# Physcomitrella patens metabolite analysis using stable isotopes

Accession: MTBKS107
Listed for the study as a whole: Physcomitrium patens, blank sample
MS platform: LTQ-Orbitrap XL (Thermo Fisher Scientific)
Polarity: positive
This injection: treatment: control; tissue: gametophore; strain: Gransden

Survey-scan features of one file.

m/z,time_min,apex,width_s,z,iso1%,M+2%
164.074,5.23,6.8e5,16,1,6,-
176.885,5.29,1.3e5,7,-,-,-
470.683,5.32,8.0e5,7,-,-,-
214.840,5.32,7.9e5,7,-,-,-
124.923,5.32,7.8e5,7,-,-,-
554.644,5.32,6.5e5,7,-,-,-
298.802,5.32,4.7e5,8,-,-,-
472.681,5.32,4.4e5,7,-,-,-
196.868,5.32,4.1e5,7,-,-,-
556.642,5.32,4.0e5,7,-,-,-
638.606,5.32,3.4e5,7,-,-,-
364.791,5.32,3.2e5,8,-,-,-
280.830,5.32,3.1e5,7,-,-,-
388.720,5.32,3.1e5,7,-,-,-
722.567,5.32,2.9e5,7,-,-,-
724.565,5.32,2.4e5,7,-,-,-
454.709,5.32,2.4e5,7,-,-,-
640.604,5.32,2.3e5,7,-,-,-
538.671,5.32,2.2e5,7,-,-,-
622.632,5.32,1.7e5,7,-,-,-
464.727,5.35,8.8e5,10,-,-,-
548.688,5.35,7.4e5,8,1,13,57
382.763,5.35,4.3e5,10,-,-,-
466.725,5.35,4.1e5,10,-,-,-
448.753,5.35,2.8e5,10,-,-,-
532.714,5.35,2.5e5,10,-,-,-
806.529,5.35,2.4e5,8,-,-,-
808.527,5.35,1.8e5,7,-,-,-
892.488,5.35,1.5e5,7,-,-,-
790.555,5.35,1.5e5,7,-,-,-
890.490,5.35,1.5e5,5,-,-,-
632.649,5.37,5.1e5,8,-,-,-
716.611,5.37,4.1e5,8,-,-,-
634.647,5.37,3.3e5,8,-,-,-
800.572,5.37,3.1e5,8,-,-,-
884.537,5.37,3.0e5,12,-,-,-
202.030,5.37,2.9e5,21,-,-,-
718.609,5.37,2.8e5,8,-,-,-
802.570,5.37,2.8e5,8,-,-,-
140.011,5.37,2.7e5,19,-,-,-
970.496,5.37,2.1e5,12,-,-,-
886.532,5.37,2.0e5,8,-,-,-
968.498,5.37,1.9e5,18,-,-,-
616.676,5.37,1.9e5,8,-,-,-
784.598,5.37,1.8e5,7,-,-,-
700.637,5.37,1.7e5,10,-,-,-
868.560,5.37,1.4e5,8,-,-,-
526.758,5.43,7.7e5,10,1,6,46
358.835,5.43,7.5e5,10,-,-,-
442.796,5.43,7.3e5,10,-,-,-
878.577,5.43,6.8e5,7,1,24,99
778.642,5.43,5.4e5,8,1,21,53
610.719,5.43,5.4e5,8,-,-,-
694.680,5.43,4.9e5,8,-,-,-
962.539,5.43,4.9e5,7,1,41,102
862.603,5.43,3.9e5,8,-,-,-
546.728,5.43,3.6e5,8,-,-,-
946.565,5.43,3.1e5,7,-,-,-
864.601,5.43,3.0e5,8,-,-,-
1048.498,5.43,2.9e5,7,-,-,-
444.794,5.43,2.8e5,10,-,-,-
612.717,5.43,2.7e5,8,-,-,-
948.563,5.43,2.6e5,7,-,-,-
360.833,5.43,2.6e5,10,-,-,-
696.678,5.43,2.6e5,8,-,-,-
1046.500,5.43,2.5e5,7,-,-,-
837.596,5.43,2.5e5,7,1,71,-
714.650,5.43,2.2e5,7,-,-,-
798.611,5.43,2.1e5,8,-,-,-
829.609,5.43,2.1e5,7,-,-,-
753.634,5.43,2.0e5,7,-,-,-
1032.524,5.43,1.9e5,7,-,-,-
966.534,5.43,1.6e5,7,-,-,-
871.589,5.43,1.6e5,7,-,-,-
1030.527,5.43,1.6e5,7,-,-,-
754.633,5.43,1.6e5,7,-,-,-
752.635,5.43,1.5e5,7,-,-,-
872.589,5.43,1.5e5,7,-,-,-
787.628,5.43,1.5e5,7,-,-,-
836.596,5.43,1.3e5,7,-,-,-
342.106,5.46,7.1e5,7,-,-,-
190.912,5.46,6.8e5,13,-,-,-
418.018,5.46,5.6e5,7,-,-,-
380.062,5.46,5.5e5,7,-,-,-
304.150,5.46,4.3e5,8,-,-,-
501.980,5.46,4.2e5,7,-,-,-
336.949,5.46,3.5e5,8,-,-,-
707.858,5.46,3.5e5,5,-,-,-
669.902,5.46,3.0e5,5,-,-,-
294.843,5.46,2.7e5,10,-,-,-
462.766,5.46,2.6e5,8,-,-,-
630.689,5.46,2.4e5,8,-,-,-
276.871,5.46,2.4e5,10,-,-,-
168.930,5.46,2.1e5,24,-,-,-
106.951,5.46,2.0e5,17,-,-,-
1132.460,5.46,1.5e5,7,-,-,-
722.586,5.51,6.3e5,7,1,31,63
466.734,5.51,6.1e5,10,-,-,-
806.548,5.51,4.7e5,7,-,-,-
364.801,5.51,3.6e5,8,-,-,-
808.546,5.51,3.4e5,7,-,-,-
890.509,5.51,3.2e5,7,-,-,-
686.628,5.51,3.2e5,7,-,-,-
640.622,5.51,2.8e5,7,-,-,-
892.506,5.51,2.2e5,5,-,-,-
636.642,5.51,1.5e5,10,-,-,-
350.783,5.54,9.0e5,7,-,-,-
434.744,5.54,8.4e5,7,-,-,-
554.663,5.54,8.2e5,7,-,-,-
606.635,5.54,7.1e5,8,-,-,-
600.669,5.54,7.0e5,7,-,-,-
312.827,5.54,6.7e5,7,-,-,-
518.705,5.54,6.6e5,7,-,-,-
570.677,5.54,6.2e5,7,-,-,-
470.702,5.54,6.1e5,7,-,-,-
608.633,5.54,6.0e5,10,-,-,-
582.694,5.54,6.0e5,7,-,-,-
684.630,5.54,5.8e5,7,-,-,-
736.601,5.54,5.2e5,7,-,-,-
638.625,5.54,4.7e5,7,-,-,-
690.596,5.54,4.5e5,8,-,-,-
858.519,5.54,4.5e5,7,-,-,-
258.857,5.54,4.5e5,8,-,-,-
602.667,5.54,4.0e5,7,-,-,-
774.557,5.54,4.0e5,8,-,-,-
280.839,5.54,3.9e5,8,-,-,-
196.878,5.54,3.5e5,8,-,-,-
556.661,5.54,3.3e5,7,-,-,-
448.761,5.54,3.3e5,7,-,-,-
622.649,5.54,3.3e5,7,-,-,-
692.594,5.54,3.1e5,10,-,-,-
776.556,5.54,3.1e5,8,-,-,-
416.772,5.54,2.9e5,7,-,-,-
860.517,5.54,2.8e5,8,-,-,-
332.811,5.54,2.8e5,7,-,-,-
342.819,5.54,2.7e5,8,-,-,-
472.700,5.54,2.6e5,7,-,-,-
654.638,5.54,2.5e5,7,-,-,-
738.599,5.54,2.4e5,7,-,-,-
706.611,5.54,2.2e5,7,-,-,-
538.689,5.54,2.0e5,7,-,-,-
158.922,5.54,1.9e5,7,-,-,-
500.733,5.54,1.8e5,7,-,-,-
584.631,5.54,1.7e5,5,-,-,-
590.661,5.54,1.6e5,7,-,-,-
948.446,5.54,1.4e5,7,-,-,-
454.728,5.54,1.4e5,7,-,-,-
370.746,5.60,8.1e5,5,-,-,-
454.707,5.60,6.4e5,5,-,-,-
372.743,5.60,5.0e5,5,-,-,-
538.669,5.60,4.9e5,7,-,-,-
456.705,5.60,4.5e5,5,-,-,-
622.630,5.60,3.7e5,7,-,-,-
540.666,5.60,3.4e5,7,-,-,-
866.483,5.60,1.3e5,7,-,-,-
522.674,5.63,7.5e5,7,-,-,-
366.777,5.63,7.0e5,5,-,-,-
360.717,5.63,4.0e5,7,-,-,-
288.782,5.63,3.7e5,7,-,-,-
682.565,5.63,3.6e5,7,-,-,-
766.527,5.63,3.3e5,7,-,-,-
362.714,5.63,3.1e5,7,-,-,-
227.116,5.63,2.6e5,7,-,-,-
698.560,5.63,2.1e5,7,-,-,-
764.529,5.63,1.7e5,9,-,-,-
850.488,5.63,1.7e5,7,-,-,-
394.981,5.63,1.5e5,15,-,-,-
356.748,5.66,9.0e5,7,-,-,-
440.710,5.66,8.3e5,7,-,-,-
438.712,5.66,8.1e5,7,-,-,-
514.642,5.66,8.1e5,7,-,-,-
260.761,5.66,8.0e5,7,-,-,-
262.758,5.66,7.9e5,9,-,-,-
524.671,5.66,7.7e5,5,-,-,-
344.722,5.66,6.7e5,7,-,-,-
188.825,5.66,6.3e5,9,-,-,-
198.854,5.66,4.5e5,7,-,-,-
596.606,5.66,4.2e5,5,-,-,-
274.784,5.66,3.9e5,7,-,-,-
116.891,5.66,3.2e5,7,-,-,-
578.545,5.66,3.1e5,9,-,-,-
264.755,5.66,2.3e5,7,-,-,-
198.856,5.66,2.1e5,7,-,-,-
610.630,5.66,2.1e5,5,-,-,-
680.568,5.66,2.1e5,7,-,-,-
322.761,5.66,1.8e5,11,-,-,-
231.988,5.66,1.3e5,7,-,-,-
213.075,5.68,5.9e5,5,-,-,-
336.691,5.68,4.6e5,7,-,-,-
212.176,5.68,4.5e5,5,-,-,-
334.693,5.68,3.6e5,7,-,-,-
338.688,5.68,2.9e5,7,-,-,-
302.988,5.68,2.6e5,7,-,-,-
410.623,5.68,1.7e5,7,-,-,-
194.033,5.68,1.6e5,11,-,-,-
181.962,5.71,7.1e5,7,-,-,-
255.894,5.71,5.9e5,7,-,-,-
219.027,5.71,5.6e5,12,-,-,-
358.835,5.71,4.5e5,7,-,-,-
321.845,5.71,3.2e5,5,-,-,-
432.768,5.71,2.7e5,5,-,-,-
506.700,5.71,1.6e5,14,-,-,-
434.765,5.71,1.5e5,5,-,-,-
366.892,5.71,1.3e5,7,-,-,-
344.905,5.74,5.3e5,7,-,-,-
173.015,5.74,2.8e5,7,-,-,-
134.064,5.74,1.4e5,7,-,-,-
345.889,5.77,6.9e5,7,-,-,-
306.949,5.77,6.1e5,7,-,-,-
307.934,5.77,5.6e5,8,-,-,-
156.077,5.77,2.4e5,13,-,-,-
355.042,5.77,2.2e5,5,-,-,-
357.962,5.77,2.2e5,7,-,-,-
172.001,5.77,2.0e5,8,-,-,-
393.982,5.77,2.0e5,8,-,-,-
347.888,5.77,1.6e5,7,-,-,-
222.988,5.80,8.8e5,9,-,-,-
456.898,5.80,5.0e5,8,-,-,-
358.921,5.80,3.8e5,8,-,-,-
310.829,5.80,3.5e5,8,-,-,-
116.034,5.80,3.3e5,13,-,-,-
317.086,5.80,3.2e5,6,-,-,-
356.026,5.80,3.0e5,8,-,-,-
491.959,5.80,2.7e5,6,-,-,-
272.873,5.80,2.5e5,8,-,-,-
454.003,5.80,2.4e5,5,-,-,-
279.130,5.80,1.8e5,5,-,-,-
453.019,5.80,1.5e5,6,-,-,-
320.006,5.80,1.5e5,6,-,-,-
627.892,5.80,1.4e5,5,-,-,-
589.936,5.80,1.4e5,6,-,-,-
203.103,5.80,1.3e5,11,-,-,-
266.160,5.80,1.3e5,6,-,-,-
296.921,5.80,1.3e5,8,-,-,-
429.079,5.83,6.9e5,8,-,-,-
527.056,5.83,6.7e5,8,1,8,-
167.022,5.83,6.2e5,9,-,-,-
565.012,5.83,6.2e5,6,-,-,-
467.034,5.83,5.6e5,6,-,-,-
187.031,5.83,5.3e5,9,-,-,-
516.919,5.83,4.6e5,6,-,-,-
369.058,5.83,4.4e5,8,-,-,-
186.036,5.83,4.0e5,8,-,-,-
554.875,5.83,3.9e5,6,-,-,-
662.989,5.83,3.1e5,6,-,-,-
602.967,5.83,2.6e5,6,-,-,-
380.986,5.83,1.9e5,8,-,-,-
625.032,5.83,1.9e5,6,-,-,-
504.991,5.83,1.7e5,6,-,-,-
652.852,5.83,1.4e5,6,-,-,-
420.940,5.83,1.3e5,6,-,-,-
147.073,5.85,2.6e5,8,-,-,-
147.070,5.85,2.2e5,8,-,-,-
147.080,5.85,2.2e5,6,-,-,-
148.073,5.85,2.1e5,9,-,-,-
537.192,5.85,1.7e5,6,-,-,-
168.006,5.85,1.7e5,9,-,-,-
147.070,5.85,1.5e5,9,-,-,-
147.084,5.85,1.3e5,6,-,-,-
394.043,5.88,7.8e5,8,-,-,-
492.020,5.88,3.0e5,8,-,-,-
431.999,5.88,2.8e5,8,-,-,-
502.156,5.88,2.6e5,8,-,-,-
529.976,5.88,2.4e5,9,-,-,-
547.114,5.88,1.7e5,8,-,-,-
578.068,5.88,1.6e5,6,-,-,-
627.953,5.88,1.5e5,6,-,-,-
499.022,5.88,1.4e5,11,-,-,-
442.135,5.88,1.4e5,6,-,-,-
309.058,5.88,1.4e5,8,-,-,-
565.193,5.90,6.6e5,8,1,25,45
401.045,5.90,5.4e5,9,1,16,-
339.044,5.90,5.1e5,9,-,-,-
627.193,5.90,3.6e5,8,1,18,-
515.213,5.90,2.3e5,6,-,-,-
341.042,5.90,1.5e5,9,-,-,-
198.191,5.90,1.4e5,12,-,-,-
265.125,5.93,6.0e5,11,1,11,-
265.095,5.93,4.2e5,9,1,16,-
404.188,5.93,2.8e5,6,-,-,-
557.162,5.93,2.6e5,6,-,-,-
265.078,5.93,1.9e5,8,-,-,-
133.065,5.93,1.9e5,6,-,-,-
123.079,5.93,1.8e5,6,-,-,-
265.146,5.93,1.8e5,9,-,-,-
265.084,5.93,1.4e5,11,-,-,-
265.170,5.93,1.3e5,9,-,-,-
265.166,5.93,1.3e5,11,-,-,-
102.055,5.95,5.7e5,15,-,-,-
282.118,5.95,2.5e5,11,1,23,-
408.173,5.95,2.5e5,9,-,-,-
519.207,5.95,2.1e5,6,-,-,-
133.064,5.95,1.7e5,8,-,-,-
429.066,5.95,1.6e5,8,-,-,-
134.559,5.95,1.5e5,8,-,-,-
133.055,5.95,1.4e5,8,-,-,-
188.628,5.95,1.3e5,33,-,-,-
526.208,5.95,1.3e5,9,-,-,-
188.640,5.95,1.3e5,19,-,-,-
235.022,5.98,6.7e5,8,-,-,-
235.180,5.98,4.8e5,9,-,-,-
427.165,5.98,2.4e5,8,-,-,-
196.095,5.98,2.3e5,9,-,-,-
177.087,5.98,2.1e5,9,-,-,-
144.618,5.98,1.8e5,9,-,-,-
198.195,5.98,1.4e5,6,-,-,-
397.074,5.98,1.3e5,9,-,-,-
391.182,6.00,4.2e5,8,1,15,-
238.049,6.00,1.8e5,9,-,-,-
453.064,6.00,1.3e5,6,-,-,-
366.063,6.03,2.7e5,5,-,-,-
338.015,6.03,2.2e5,11,-,-,-
139.915,6.03,1.6e5,6,-,-,-
140.082,6.03,1.5e5,37,-,-,-
321.949,6.03,1.5e5,6,-,-,-
186.016,6.05,8.3e5,8,-,-,-
295.114,6.05,7.3e5,6,-,-,-
490.177,6.05,2.0e5,9,-,-,-
371.025,6.05,1.9e5,6,-,-,-
333.069,6.05,1.6e5,6,-,-,-
485.068,6.05,1.3e5,6,-,-,-
561.156,6.08,2.5e5,9,1,53,-
409.157,6.08,2.0e5,6,-,-,-
148.063,6.08,2.0e5,11,1,14,78
294.130,6.08,1.5e5,6,-,-,-
476.161,6.08,1.3e5,9,-,-,-
166.053,6.11,2.2e5,8,-,-,-
176.103,6.11,2.0e5,6,-,-,-
262.109,6.11,1.4e5,11,-,-,-
117.029,6.13,4.3e5,5,-,-,-
438.158,6.13,4.1e5,8,1,12,-
252.974,6.13,2.0e5,6,-,-,-
455.116,6.13,1.8e5,8,-,-,-
146.081,6.13,1.6e5,31,-,-,-
323.131,6.16,6.2e5,8,1,10,-
219.027,6.16,4.5e5,18,-,-,-
296.134,6.16,2.9e5,8,-,-,-
593.215,6.16,2.6e5,8,-,-,-
429.028,6.16,1.5e5,7,-,-,-
420.161,6.16,1.4e5,10,1,21,-
118.086,6.19,8.2e5,8,-,-,-
591.163,6.19,3.7e5,12,1,19,-
135.040,6.19,3.2e5,10,-,-,-
214.082,6.19,1.7e5,7,-,-,-
652.230,6.19,1.7e5,8,1,21,-
198.097,6.19,1.5e5,10,-,-,-
204.087,6.22,8.0e5,8,1,6,-
177.067,6.22,2.5e5,14,1,18,18
177.073,6.22,2.2e5,5,-,-,-
216.021,6.22,2.2e5,17,1,24,-
177.049,6.22,2.1e5,7,-,-,-
177.055,6.22,1.6e5,10,-,-,-
743.182,6.22,1.5e5,10,-,-,-
177.072,6.22,1.3e5,14,-,-,-
881.281,6.24,8.0e5,7,1,21,-
178.059,6.24,6.3e5,10,1,7,-
1057.335,6.24,6.0e5,7,1,33,-
153.076,6.24,5.1e5,12,1,7,-
354.114,6.24,4.0e5,10,-,-,-
121.072,6.24,3.9e5,5,-,-,-
304.162,6.24,3.5e5,7,1,11,-
969.308,6.24,3.5e5,7,-,-,-
900.258,6.24,2.8e5,7,1,18,-
1095.291,6.24,2.6e5,10,1,34,14
1233.391,6.24,2.0e5,7,-,-,-
969.809,6.24,1.9e5,7,-,-,-
919.237,6.24,1.9e5,10,1,21,-
310.113,6.24,1.7e5,12,-,-,-
988.286,6.24,1.6e5,7,2,78,-
1145.363,6.24,1.5e5,7,-,-,-
1057.837,6.24,1.4e5,7,2,138,-
1076.314,6.24,1.4e5,7,-,-,-
695.233,6.28,5.1e5,11,1,24,5
222.120,6.28,2.0e5,12,-,-,-
871.288,6.28,1.5e5,9,1,30,-
567.127,6.28,1.4e5,14,-,-,-
135.065,6.28,1.4e5,10,-,-,-
353.125,6.28,1.3e5,10,-,-,-
420.147,6.30,5.5e5,7,-,-,-
391.072,6.30,4.7e5,14,1,9,9
177.058,6.30,3.7e5,5,-,-,-
217.016,6.30,3.4e5,17,-,-,-
192.087,6.30,3.3e5,9,-,-,-
505.163,6.30,2.8e5,12,-,-,-
557.134,6.30,1.6e5,12,-,-,-
843.284,6.33,4.1e5,14,1,33,-
367.157,6.33,3.1e5,7,-,-,-
396.118,6.33,2.5e5,7,-,-,-
220.064,6.33,2.4e5,9,-,-,-
129.066,6.36,7.6e5,9,-,-,-
857.286,6.36,7.4e5,7,1,29,-
427.095,6.36,7.2e5,7,-,-,-
205.082,6.36,5.4e5,9,1,7,-
178.017,6.36,4.5e5,13,-,-,-
719.187,6.36,2.5e5,7,-,-,-
214.051,6.36,2.2e5,7,-,-,-
748.262,6.36,1.7e5,7,-,-,-
652.230,6.40,7.8e5,7,1,23,-
695.272,6.40,5.2e5,7,-,-,-
603.153,6.40,2.7e5,7,-,-,-
